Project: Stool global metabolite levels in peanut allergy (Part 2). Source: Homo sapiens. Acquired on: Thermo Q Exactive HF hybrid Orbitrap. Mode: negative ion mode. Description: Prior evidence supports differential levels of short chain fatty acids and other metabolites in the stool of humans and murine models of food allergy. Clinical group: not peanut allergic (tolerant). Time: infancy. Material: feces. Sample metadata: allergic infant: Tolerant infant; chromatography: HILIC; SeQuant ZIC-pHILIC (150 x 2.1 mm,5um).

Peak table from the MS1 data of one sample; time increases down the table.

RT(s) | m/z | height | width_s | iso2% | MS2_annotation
758 | 173.009 | 7.6e5 | 12 | - |
761 | 132.066 | 4.8e5 | 12 | - |
765 | 145.014 | 2.8e5 | 14 | - |
772 | 259.013 | 4.8e5 | 25 | - |
773 | 179.001 | 8.2e5 | 12 | 2 |
777 | 103.003 | 1.9e6 | 13 | - |
777 | 87.044 | 3.1e5 | 547 | - |
778 | 179.056 | 2.2e6 | 15 | - |
779 | 193.035 | 6.4e5 | 43 | - |
788 | 132.985 | 3.1e5 | 13 | - |
788 | 133.041 | 2.9e5 | 8 | - |
790 | 503.162 | 2.4e6 | 32 | 3 |
791 | 133.013 | 2.8e7 | 15 | 1 |
791 | 115.003 | 1.7e6 | 14 | - |
804 | 129.999 | 6.5e5 | 17 | - |
805 | 261.007 | 4.8e5 | 17 | - |
810 | 217.119 | 5.8e5 | 13 | - |
810 | 179.056 | 3.3e5 | 18 | - |
812 | 245.126 | 1.2e6 | 15 | 4 |
814 | 469.204 | 2.9e5 | 15 | - |
818 | 182.996 | 2.9e5 | 11 | 3 |
826 | 317.147 | 1.5e6 | 16 | 1 | C12H21N4O6-
829 | 244.167 | 1.2e6 | 26 | - |
837 | 359.120 | 4.4e5 | 17 | 2 |
856 | 203.103 | 8.5e5 | 13 | - |
865 | 168.981 | 5.9e5 | 13 | 2 |
865 | 261.008 | 3.5e5 | 17 | 3 |
869 | 96.969 | 3.7e5 | 472 | - |
887 | 88.987 | 1.7e6 | 20 | - |
890 | 259.013 | 6.7e5 | 11 | 1 |
895 | 241.002 | 2.2e6 | 9 | 2 |
896 | 98.955 | 4.0e5 | 12 | - |
898 | 96.959 | 1.1e7 | 14 | - |
898 | 194.927 | 2.0e6 | 8 | - |
898 | 118.941 | 5.7e5 | 17 | - |
899 | 138.970 | 2.5e6 | 9 | 2 |
899 | 216.909 | 3.0e5 | 12 | - |
905 | 143.118 | 8.4e5 | 23 | - |
920 | 175.024 | 3.2e7 | 15 | 1 |
920 | 157.013 | 1.7e6 | 14 | - |
1025 | 136.076 | 3.7e5 | 47 | - |
1048 | 161.092 | 3.7e5 | 22 | - |
1053 | 146.965 | 6.4e5 | 246 | - |
1054 | 131.082 | 2.7e6 | 20 | 1 |
1061 | 158.483 | 3.4e5 | 20 | - |
1158 | 145.097 | 2.8e6 | 23 | - |
1223 | 173.104 | 9.2e5 | 26 | - |
1223 | 183.112 | 3.0e5 | 22 | - |
1573 | 156.942 | 7.9e5 | 404 | - |
1575 | 80.011 | 7.7e5 | 28 | - |
1575 | 222.915 | 3.0e5 | 434 | - |
1577 | 140.977 | 4.5e5 | 23 | - |
1578 | 294.903 | 6.6e5 | 28 | - |
1578 | 400.868 | 5.2e5 | 36 | - |
1578 | 96.987 | 3.3e5 | 21 | - |
1580 | 100.984 | 1.2e7 | 36 | - |
1580 | 144.975 | 6.8e6 | 34 | 1 |
1580 | 166.957 | 5.9e6 | 25 | - |
1580 | 122.966 | 4.5e6 | 27 | - |
1580 | 188.939 | 4.3e6 | 23 | 1 |
1580 | 162.959 | 3.3e6 | 23 | - |
1580 | 184.967 | 2.8e6 | 27 | 1 |
1580 | 228.932 | 2.1e6 | 21 | - |
1580 | 206.949 | 4.7e5 | 20 | - |
1580 | 272.922 | 4.2e5 | 21 | - |
1580 | 334.896 | 3.6e5 | 29 | - |
1623 | 94.992 | 5.1e5 | 67 | - |
1654 | 182.931 | 1.3e6 | 43 | - |
1654 | 138.941 | 7.8e5 | 47 | - |
1660 | 118.957 | 9.6e5 | 32 | - |
1661 | 72.969 | 2.0e6 | 13 | - |
1662 | 220.887 | 1.4e6 | 29 | 10 |
1663 | 160.949 | 1.8e7 | 31 | 7 |
1663 | 198.905 | 6.4e6 | 24 | 12 |
1663 | 260.906 | 2.4e6 | 22 | 9 |
1663 | 298.861 | 1.0e6 | 22 | 17 |
1663 | 172.916 | 7.2e5 | 42 | - |
1665 | 116.958 | 1.5e7 | 32 | - |
1665 | 139.975 | 6.0e6 | 31 | - |
1665 | 236.861 | 4.4e6 | 22 | 15 |
1665 | 95.985 | 3.4e6 | 32 | 3 |
1665 | 154.915 | 2.3e6 | 23 | 8 |
1665 | 72.969 | 2.0e6 | 6 | - |
1665 | 336.817 | 8.4e5 | 19 | 23 |
1665 | 216.915 | 5.6e5 | 19 | - |
